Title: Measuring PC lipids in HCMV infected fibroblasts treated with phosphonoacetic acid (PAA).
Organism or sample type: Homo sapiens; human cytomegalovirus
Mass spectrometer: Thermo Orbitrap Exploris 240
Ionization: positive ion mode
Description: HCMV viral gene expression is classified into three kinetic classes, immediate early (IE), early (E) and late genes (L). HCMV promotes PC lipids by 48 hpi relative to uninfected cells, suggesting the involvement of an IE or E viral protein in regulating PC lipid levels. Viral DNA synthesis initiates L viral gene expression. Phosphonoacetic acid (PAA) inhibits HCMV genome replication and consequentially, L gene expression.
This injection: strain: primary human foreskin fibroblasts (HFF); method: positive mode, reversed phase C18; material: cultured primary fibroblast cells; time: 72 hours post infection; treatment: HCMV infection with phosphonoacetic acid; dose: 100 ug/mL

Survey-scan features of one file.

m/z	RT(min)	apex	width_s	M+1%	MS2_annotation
640.5874	9.01	2.1e6	6	47	DG 36:1, C39H74O5 [M+NH4]+
674.6448	9.01	1.6e6	5	56	Cer 44:3;O2, C44H83NO3 [M+H]+
682.6344	9.01	1.0e6	6	52
724.6812	9.01	9.9e5	6	51
650.6447	9.06	1.7e6	4	51	C42H84NO3+
636.6288	9.08	1.9e6	5	43
862.7104	9.08	1.4e6	5	51
840.7289	9.08	1.1e6	5	-	HexCer 44:1;O2, C50H97NO8 [M+H]+
618.6181	9.08	1.1e6	5	41	C41H80NO2+
844.6789	9.11	1.1e6	16	50
662.6445	9.13	1.0e6	6	49	Cer 43:2;O2, C43H83NO3 [M+H]+
870.6944	9.19	2.7e6	17	54	C50H96NO8P [M+H]+
906.2590	9.21	1.5e6	4	85
830.6631	9.24	1.6e6	6	55
650.6444	9.30	2.0e7	5	49
632.6337	9.30	9.0e6	5	46	C42H82NO2+
751.7650	9.30	6.1e6	5	56
672.6263	9.30	4.6e6	5	49
737.7494	9.30	3.4e6	5	50
723.7336	9.30	2.2e6	5	45
709.7181	9.30	2.1e6	5	49
694.6820	9.30	1.3e6	5	50
676.6601	9.33	3.2e6	5	47
658.6494	9.33	1.1e6	6	64	C44H84NO2+
777.7807	9.33	1.0e6	5	51
698.6422	9.33	9.9e5	5	48
607.5657	9.40	2.0e6	4	41
642.6030	9.40	1.5e6	5	46	DG 36:0, C39H76O5 [M+NH4]+
647.5583	9.40	1.4e6	5	44
684.6499	9.40	1.4e6	5	46
726.6970	9.40	1.3e6	5	55	C45H92NO5+
980.2777	9.53	1.4e6	5	93
872.7099	9.61	1.5e6	18	46	PC 42:1, C50H98NO8P [M+H]+
898.7256	9.67	2.2e6	19	60
678.6758	9.75	1.4e6	5	41
1054.2966	9.83	1.6e6	5	98
900.7412	10.12	1.3e6	21	52	C52H103NO8P+
1128.3154	10.14	1.5e6	5	101
926.7567	10.19	9.5e5	19	62
1419.0053	10.22	9.9e5	10	89
1202.3337	10.44	1.7e6	4	115
1447.0364	10.59	1.2e6	11	95
1277.3537	10.73	1.8e6	4	99
1276.3529	10.73	1.4e6	5	-
1350.3719	11.00	1.1e6	5	125
880.7175	11.25	8.6e6	5	63
922.7643	11.25	3.2e6	5	69
964.8111	11.25	3.1e6	5	67
950.7956	11.25	2.7e6	5	65
936.7798	11.25	1.8e6	5	83
1425.3913	11.28	1.4e6	4	101
794.7231	11.34	1.3e6	7	55
820.7386	11.45	1.5e6	9	57	TG 48:2, C51H94O6 [M+NH4]+
846.7545	11.58	9.7e5	10	62	TG 50:3, C53H96O6 [M+NH4]+
796.7387	11.70	2.0e6	5	52	TG 46:0, C49H94O6 [M+NH4]+
714.6182	11.73	6.3e6	5	54	CE 22:6, C49H76O2 [M+NH4]+
798.7123	11.73	1.5e6	5	59
719.5736	11.73	1.1e6	5	60
756.6653	11.74	2.2e6	5	48
770.6807	11.74	1.3e6	5	57
784.6963	11.74	1.0e6	5	49
864.8011	11.78	2.2e6	6	59
878.8168	11.78	1.4e6	7	60
822.7543	11.79	5.7e6	6	57	TG 48:1, C51H96O6 [M+NH4]+
906.8479	11.79	2.6e6	7	68
892.8315	11.79	1.6e6	8	72
640.6025	11.81	2.1e6	5	54
682.6496	11.81	1.8e6	5	53
724.6963	11.81	1.1e6	5	58
696.6652	11.81	9.6e5	5	51
369.3515	11.82	1.0e7	6	29	C27H45+
645.5579	11.82	2.3e6	6	48
1263.1716	11.82	1.0e6	5	82
690.6182	11.84	3.6e6	5	54	CE 20:4, C47H76O2 [M+NH4]+
732.6651	11.84	1.4e6	5	55
774.7120	11.84	1.2e6	5	58
848.7700	11.87	7.0e6	8	58	TG 50:2, C53H98O6 [M+NH4]+
918.8477	11.87	2.1e6	9	63
932.8636	11.89	3.0e6	9	67
890.8168	11.89	2.6e6	8	58
904.8324	11.89	1.5e6	9	60
800.7276	11.90	9.6e5	6	45
716.6339	11.92	3.3e6	5	55	CE 22:5, C49H78O2 [M+NH4]+
692.6339	11.92	2.0e6	5	67
734.6809	11.92	1.1e6	5	54
758.6808	11.92	1.0e6	6	66
666.6181	11.95	7.1e6	6	51	C45H80NO2+
708.6651	11.95	3.5e6	6	47
750.7122	11.95	2.4e6	6	59
671.5735	11.95	2.0e6	6	51
722.6808	11.95	1.7e6	6	58
898.7854	11.95	1.5e6	7	66	TG 54:5, C57H100O6 [M+NH4]+
736.6965	11.95	1.2e6	7	56
874.7856	11.97	4.2e6	9	63
958.8793	11.98	1.8e6	8	77
916.8326	11.98	1.5e6	8	63
944.8636	11.98	1.1e6	9	80
836.7701	11.98	1.1e6	7	50	TG 49:1, C52H98O6 [M+NH4]+
924.8012	12.03	1.0e6	9	65	TG 56:6, C59H102O6 [M+NH4]+
716.6340	12.06	2.5e6	5	57	CE 22:5, C49H78O2 [M+NH4]+
758.6811	12.06	1.1e6	5	38
862.7856	12.08	1.1e6	7	66
824.7701	12.13	4.1e6	6	58
908.8630	12.13	2.2e6	7	60
866.8169	12.13	1.9e6	6	59
894.8442	12.13	1.2e6	11	72
880.8325	12.13	1.2e6	6	63
776.7280	12.18	1.0e6	10	67
692.6338	12.19	3.3e6	6	43	CE 20:3, C47H78O2 [M+NH4]+
734.6808	12.19	1.5e6	9	54
934.8792	12.21	7.2e6	7	67
892.8325	12.21	4.5e6	7	68
906.8482	12.21	2.6e6	6	69
850.7857	12.23	1.9e7	6	60
920.8633	12.23	5.2e6	6	66
1267.2024	12.23	4.3e6	4	105
647.5736	12.23	2.9e6	5	37
855.7409	12.23	2.8e6	5	55
1272.1583	12.23	2.6e6	4	89
684.6652	12.23	2.2e6	4	42
642.6182	12.23	2.0e6	4	39	CE 16:0, C43H76O2 [M+NH4]+
1897.7429	12.23	1.4e6	4	79
1250.1759	12.23	1.2e6	4	97
726.7080	12.23	1.2e6	10	61
718.6495	12.24	5.2e6	5	55	CE 22:4, C49H80O2 [M+NH4]+
494.4111	12.26	1.6e6	752	-
900.8011	12.26	1.4e6	19	66
1293.2185	12.27	3.3e6	5	101
1298.1744	12.27	1.6e6	5	112
876.8012	12.29	2.6e7	7	61	TG 52:2, C55H102O6 [M+NH4]+
960.8949	12.29	9.2e6	7	68
946.8793	12.29	6.7e6	6	62
918.8479	12.29	4.3e6	7	61
881.7564	12.29	3.4e6	7	57	C55H102O6 [M+Na]+
465.3767	12.29	3.3e6	852	-
932.8634	12.29	2.9e6	7	75
1064.8701	12.29	1.1e6	7	43
369.3515	12.31	1.3e8	6	29
668.6337	12.31	5.9e7	5	50	CE 18:1, C45H78O2 [M+NH4]+
1319.2340	12.31	3.8e7	5	94
492.4045	12.31	2.8e7	821	35	C30H54NO4+
478.3889	12.31	2.7e7	614	32	C29H52NO4+
673.5891	12.31	1.3e7	7	53
710.6808	12.31	1.2e7	7	56
1324.1894	12.31	1.1e7	5	93
752.7277	12.31	6.2e6	7	66
724.6964	12.31	5.9e6	6	46
1019.9514	12.31	4.5e6	5	74
738.7120	12.31	4.3e6	6	54
689.5631	12.31	2.7e6	6	37
1974.7869	12.31	2.0e6	5	140
393.2907	12.31	1.9e6	446	-
1302.2074	12.31	1.9e6	5	114
1340.1624	12.31	1.2e6	5	101
386.3783	12.31	1.2e6	6	41	C27H48N+
1063.8665	12.31	9.8e5	7	-
902.8168	12.37	7.4e6	8	70	TG 54:3, C57H104O6 [M+NH4]+
986.9105	12.37	2.8e6	8	81
944.8635	12.37	2.2e6	8	69
972.8947	12.37	1.8e6	9	70
926.8166	12.37	1.5e6	12	63	TG 56:5, C59H104O6 [M+NH4]+
958.8792	12.37	1.5e6	8	60
907.7722	12.37	1.1e6	7	64
744.6652	12.40	1.4e6	6	52	CE 24:5, C51H82O2 [M+NH4]+
694.6496	12.43	6.5e6	6	57	C47H84NO2+
736.6964	12.43	3.1e6	6	53
778.7434	12.43	2.0e6	7	58
699.6049	12.43	1.7e6	6	47	C47H80O2 [M+Na]+
750.7120	12.43	1.5e6	7	59
864.8013	12.43	1.2e6	9	55	TG 51:1, C54H102O6 [M+NH4]+
764.7278	12.45	1.2e6	7	55
890.8171	12.50	1.0e6	9	59	TG 53:2, C56H104O6 [M+NH4]+
852.8013	12.55	4.1e6	5	56
894.8482	12.55	1.7e6	5	58
908.8639	12.55	1.2e6	6	53
936.8944	12.56	1.9e6	6	71
922.8759	12.56	1.1e6	10	64
928.8325	12.56	1.1e6	18	68	TG 56:4, C59H106O6 [M+NH4]+
762.7122	12.58	1.1e6	6	55
720.6652	12.59	2.5e6	5	54	CE 22:3, C49H82O2 [M+NH4]+
878.8169	12.63	9.5e6	6	61	TG 52:1, C55H104O6 [M+NH4]+
962.9105	12.63	4.3e6	7	69
920.8638	12.63	3.6e6	6	58
948.8944	12.63	2.7e6	7	57
934.8794	12.63	2.2e6	6	73
883.7723	12.63	1.1e6	6	58	C55H104O6 [M+Na]+
904.8325	12.71	8.9e6	6	63	TG 54:2, C57H106O6 [M+NH4]+
988.9262	12.71	3.8e6	6	66
946.8794	12.71	2.9e6	6	64
974.9106	12.71	2.5e6	6	75
960.8950	12.71	1.8e6	6	68
712.6965	12.71	1.5e6	5	58
746.6809	12.71	1.4e6	7	59	CE 24:4, C51H84O2 [M+NH4]+
909.7877	12.71	1.2e6	6	56	C57H106NaO6+
754.7427	12.71	1.1e6	6	63
670.6497	12.71	9.5e5	5	44
675.6049	12.72	1.8e6	5	53
1323.2655	12.72	1.6e6	4	87
369.3515	12.74	1.2e7	9	29
696.6652	12.77	5.5e6	5	51
